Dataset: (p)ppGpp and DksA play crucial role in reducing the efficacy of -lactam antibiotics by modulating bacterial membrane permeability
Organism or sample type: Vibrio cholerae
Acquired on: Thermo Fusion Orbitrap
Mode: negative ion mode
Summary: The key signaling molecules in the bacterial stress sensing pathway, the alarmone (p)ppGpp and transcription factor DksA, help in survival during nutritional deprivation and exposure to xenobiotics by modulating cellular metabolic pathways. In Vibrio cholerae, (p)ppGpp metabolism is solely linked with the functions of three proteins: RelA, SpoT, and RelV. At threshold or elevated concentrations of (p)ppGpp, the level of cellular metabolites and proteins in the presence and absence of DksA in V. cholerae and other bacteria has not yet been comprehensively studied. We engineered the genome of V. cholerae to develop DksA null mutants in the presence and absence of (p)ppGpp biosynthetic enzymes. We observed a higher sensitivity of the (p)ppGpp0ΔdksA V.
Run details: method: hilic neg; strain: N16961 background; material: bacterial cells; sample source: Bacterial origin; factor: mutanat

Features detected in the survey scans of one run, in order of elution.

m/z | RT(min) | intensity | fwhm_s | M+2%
588.8346 | 14.99 | 9.4e3 | 224 | -
158.0902 | 14.99 | 6.0e3 | 163 | -
143.0712 | 15.02 | 3.4e4 | 21 | -
164.0208 | 15.05 | 5.4e3 | 261 | -
127.0011 | 15.08 | 3.5e4 | 49 | -
98.0246 | 15.08 | 2.8e4 | 313 | -
129.0555 | 15.11 | 3.8e4 | 19 | -
566.7695 | 15.14 | 4.9e3 | 165 | -
295.9066 | 15.14 | 4.8e3 | 61 | -
312.9269 | 15.17 | 5.3e3 | 284 | -
185.1547 | 15.17 | 5.1e3 | 294 | -
426.8005 | 15.17 | 4.9e3 | 30 | -
85.0041 | 15.20 | 5.6e3 | 124 | -
129.0192 | 15.20 | 5.3e3 | 267 | -
494.9578 | 15.20 | 5.0e3 | 22 | -
83.0249 | 15.22 | 3.2e4 | 65 | -
312.9327 | 15.22 | 6.2e3 | 187 | -
524.7716 | 15.22 | 5.9e3 | 49 | -
96.9599 | 15.22 | 4.7e3 | 142 | -
134.9439 | 15.25 | 5.9e3 | 10 | -
143.9913 | 15.25 | 4.8e3 | 137 | -
157.0869 | 15.28 | 3.6e4 | 159 | -
158.0821 | 15.28 | 6.0e3 | 326 | -
428.8569 | 15.28 | 5.5e3 | 40 | -
640.7203 | 15.28 | 5.5e3 | 121 | -
522.7796 | 15.28 | 5.0e3 | 144 | -
324.9820 | 15.28 | 4.9e3 | 14 | -
98.9667 | 15.34 | 5.1e4 | 19 | -
144.0664 | 15.37 | 6.5e3 | 61 | -
490.8574 | 15.45 | 1.2e4 | 670 | -
416.8413 | 15.45 | 4.8e3 | 16 | -
108.9018 | 15.48 | 5.5e4 | 177 | -
558.8922 | 15.51 | 5.0e3 | 21 | -
172.1059 | 15.51 | 5.0e3 | 126 | -
75.0086 | 15.54 | 3.8e4 | 72 | -
326.1109 | 15.57 | 5.0e3 | 156 | -
129.0555 | 15.60 | 3.9e4 | 21 | -
115.0399 | 15.60 | 3.7e4 | 7 | -
135.0310 | 15.60 | 5.0e3 | 37 | -
550.7953 | 15.60 | 4.7e3 | 45 | -
177.0921 | 15.60 | 4.6e3 | 38 | -
116.0351 | 15.63 | 1.6e4 | 525 | -
74.0245 | 15.63 | 1.2e4 | 746 | -
143.0211 | 15.63 | 4.8e3 | 7 | -
99.0086 | 15.66 | 8.3e3 | 75 | -
167.9870 | 15.66 | 5.3e3 | 39 | -
134.9436 | 15.69 | 4.6e4 | 11 | -
102.0195 | 15.72 | 1.1e4 | 511 | -
125.9000 | 15.75 | 5.2e3 | 42 | -
129.0556 | 15.77 | 3.7e4 | 38 | -
88.0038 | 15.77 | 6.9e3 | 130 | -
146.0457 | 15.77 | 4.6e3 | 7 | -
530.7929 | 15.80 | 5.3e3 | 19 | -
116.9723 | 15.86 | 5.0e4 | 23 | -
114.0195 | 15.86 | 1.5e4 | 368 | -
299.0026 | 15.86 | 7.7e3 | 135 | -
387.2755 | 15.89 | 5.5e3 | 138 | -
378.9045 | 15.89 | 5.5e3 | 191 | -
191.1077 | 15.89 | 5.1e3 | 117 | -
143.0712 | 15.92 | 3.9e4 | 47 | -
352.9193 | 15.92 | 4.7e3 | 82 | -
115.0399 | 15.95 | 4.2e4 | 33 | -
150.9479 | 15.95 | 5.2e3 | 117 | -
136.0515 | 15.95 | 4.8e3 | 114 | -
116.9723 | 15.98 | 5.2e4 | 7 | -
127.0011 | 16.04 | 3.5e4 | 26 | -
248.8687 | 16.04 | 4.7e3 | 105 | -
132.0202 | 16.07 | 5.1e3 | 73 | -
225.1861 | 16.07 | 4.7e3 | 58 | -
174.9924 | 16.13 | 3.8e4 | 16 | -
176.9810 | 16.13 | 7.0e3 | 152 | -
140.0352 | 16.13 | 5.1e3 | 191 | -
336.7782 | 16.13 | 4.8e3 | 38 | -
155.0461 | 16.16 | 4.9e3 | 137 | -
141.0555 | 16.19 | 5.2e3 | 282 | -
98.9667 | 16.22 | 5.1e4 | 28 | -
416.8413 | 16.22 | 4.6e3 | 63 | -
83.0249 | 16.25 | 2.9e4 | 19 | -
234.9759 | 16.25 | 1.2e4 | 263 | -
71.0136 | 16.25 | 7.4e3 | 51 | -
648.7910 | 16.25 | 4.7e3 | 173 | -
87.0086 | 16.30 | 1.7e4 | 457 | -
127.0147 | 16.30 | 7.1e3 | 248 | -
434.8647 | 16.33 | 5.4e3 | 10 | -
272.8381 | 16.36 | 5.3e3 | 49 | -
98.0246 | 16.39 | 3.1e4 | 54 | -
136.9414 | 16.39 | 4.8e3 | 196 | -
115.0399 | 16.41 | 3.8e4 | 23 | -
270.2158 | 16.41 | 4.8e3 | 206 | -
116.9723 | 16.44 | 5.0e4 | 17 | -
376.9638 | 16.44 | 5.3e3 | 23 | -
267.1968 | 16.44 | 4.8e3 | 47 | -
143.0712 | 16.47 | 4.4e4 | 61 | -
129.0556 | 16.47 | 3.6e4 | 16 | -
380.8895 | 16.50 | 4.7e3 | 123 | -
134.0471 | 16.53 | 3.7e4 | 107 | -
123.0279 | 16.53 | 6.6e3 | 269 | -
392.8803 | 16.56 | 2.7e4 | 690 | -
101.0242 | 16.59 | 5.5e4 | 19 | -
352.9451 | 16.59 | 1.1e4 | 177 | -
116.9723 | 16.62 | 5.3e4 | 44 | -
185.0819 | 16.62 | 8.2e3 | 209 | -
120.9276 | 16.62 | 4.9e3 | 128 | -
108.9018 | 16.65 | 5.4e4 | 67 | -
85.0041 | 16.65 | 7.1e3 | 145 | -
238.8011 | 16.68 | 5.1e3 | 67 | -
202.9874 | 16.71 | 1.5e4 | 379 | -
143.9784 | 16.71 | 6.5e3 | 58 | -
143.0210 | 16.71 | 5.6e3 | 264 | -
229.0018 | 16.74 | 8.1e3 | 211 | -
192.9586 | 16.77 | 1.7e4 | 402 | -
187.0975 | 16.77 | 7.3e3 | 316 | -
322.8014 | 16.77 | 4.8e3 | 19 | -
220.9960 | 16.80 | 4.8e3 | 151 | -
98.9667 | 16.83 | 4.7e4 | 9 | -
314.9803 | 16.83 | 1.1e4 | 335 | -
438.8681 | 16.86 | 5.2e3 | 72 | -
532.8420 | 16.86 | 5.1e3 | 16 | -
123.0198 | 16.86 | 4.8e3 | 47 | -
272.9135 | 16.86 | 4.6e3 | 86 | -
360.8227 | 16.88 | 1.0e4 | 331 | -
180.0877 | 16.88 | 6.7e3 | 174 | -
352.9193 | 16.88 | 4.9e3 | 42 | -
378.8647 | 16.91 | 6.5e3 | 65 | -
101.0242 | 16.94 | 5.5e4 | 25 | -
180.8400 | 16.94 | 6.3e3 | 175 | -
530.8500 | 16.94 | 4.9e3 | 31 | -
324.9821 | 16.97 | 5.0e3 | 179 | -
115.0399 | 17.03 | 4.0e4 | 42 | -
98.0246 | 17.03 | 3.1e4 | 112 | -
328.9007 | 17.03 | 9.6e3 | 445 | -
410.9100 | 17.03 | 5.5e3 | 53 | -
336.7781 | 17.03 | 4.8e3 | 53 | -
129.0556 | 17.09 | 3.7e4 | 40 | -
127.0011 | 17.09 | 3.6e4 | 12 | -
223.0200 | 17.09 | 5.1e3 | 73 | -
98.9667 | 17.12 | 5.0e4 | 16 | -
162.9398 | 17.12 | 5.2e3 | 35 | -
108.0202 | 17.12 | 4.7e3 | 39 | -
135.0310 | 17.15 | 5.0e3 | 154 | -
306.8535 | 17.18 | 5.2e3 | 117 | -
151.0511 | 17.18 | 4.6e3 | 121 | -
412.9574 | 17.20 | 9.3e3 | 133 | -
510.9344 | 17.20 | 4.7e3 | 86 | -
98.9667 | 17.23 | 4.6e4 | 11 | -
143.0712 | 17.26 | 3.8e4 | 42 | -
123.0086 | 17.26 | 5.4e3 | 40 | -
133.9496 | 17.26 | 5.0e3 | 30 | -
116.9723 | 17.29 | 4.7e4 | 11 | -
194.9556 | 17.29 | 6.7e3 | 163 | -
312.8488 | 17.29 | 4.7e3 | 40 | -
136.0402 | 17.32 | 7.6e3 | 260 | -
93.0092 | 17.35 | 7.4e3 | 72 | -
540.7456 | 17.35 | 6.0e3 | 74 | -
286.8901 | 17.38 | 2.1e4 | 674 | -
134.9444 | 17.38 | 6.8e3 | 213 | -
98.9667 | 17.41 | 4.7e4 | 12 | -
221.0667 | 17.44 | 5.2e3 | 441 | -
110.8989 | 17.47 | 3.9e4 | 18 | -
492.8556 | 17.47 | 4.9e3 | 153 | -
524.7718 | 17.50 | 6.6e3 | 49 | -
646.7935 | 17.50 | 6.2e3 | 30 | -
664.7468 | 17.50 | 4.8e3 | 19 | -
116.9723 | 17.53 | 4.9e4 | 14 | -
134.0471 | 17.56 | 3.1e4 | 24 | -
132.9818 | 17.56 | 1.3e4 | 387 | -
157.0505 | 17.56 | 5.0e3 | 191 | -
115.0399 | 17.59 | 4.0e4 | 21 | -
83.0249 | 17.59 | 3.1e4 | 154 | -
227.1653 | 17.59 | 4.6e3 | 123 | -
522.7795 | 17.62 | 5.3e3 | 125 | -
506.8055 | 17.62 | 4.8e3 | 47 | -
144.9732 | 17.67 | 1.2e4 | 127 | -
117.0555 | 17.67 | 1.0e4 | 169 | -
648.7910 | 17.70 | 6.0e3 | 166 | -
338.7755 | 17.70 | 5.3e3 | 105 | -
98.9667 | 17.73 | 4.7e4 | 21 | -
115.0399 | 17.76 | 4.3e4 | 16 | -
127.0011 | 17.76 | 4.2e4 | 40 | -
221.1503 | 17.79 | 4.6e3 | 61 | -
291.0275 | 17.82 | 7.3e3 | 227 | -
85.0293 | 17.82 | 5.0e3 | 144 | -
400.7579 | 17.82 | 4.8e3 | 140 | -
238.8011 | 17.82 | 4.7e3 | 21 | -
352.8677 | 17.85 | 4.8e3 | 35 | -
75.0086 | 17.88 | 4.8e4 | 144 | -
117.0192 | 17.88 | 1.7e4 | 433 | -
191.1078 | 17.88 | 5.5e3 | 46 | -
372.8312 | 17.88 | 4.8e3 | 138 | -
534.8482 | 17.88 | 4.7e3 | 63 | -
116.9723 | 17.94 | 5.2e4 | 25 | -
98.9667 | 17.94 | 5.1e4 | 24 | -
129.0555 | 17.94 | 3.7e4 | 9 | -
362.9381 | 17.94 | 9.0e3 | 74 | -
127.0011 | 17.96 | 3.3e4 | 35 | -
115.0399 | 17.99 | 3.6e4 | 9 | -
103.0399 | 17.99 | 7.3e3 | 235 | -
172.1059 | 18.02 | 4.8e3 | 89 | -
101.0242 | 18.05 | 5.3e4 | 53 | -
116.9723 | 18.11 | 4.8e4 | 11 | -
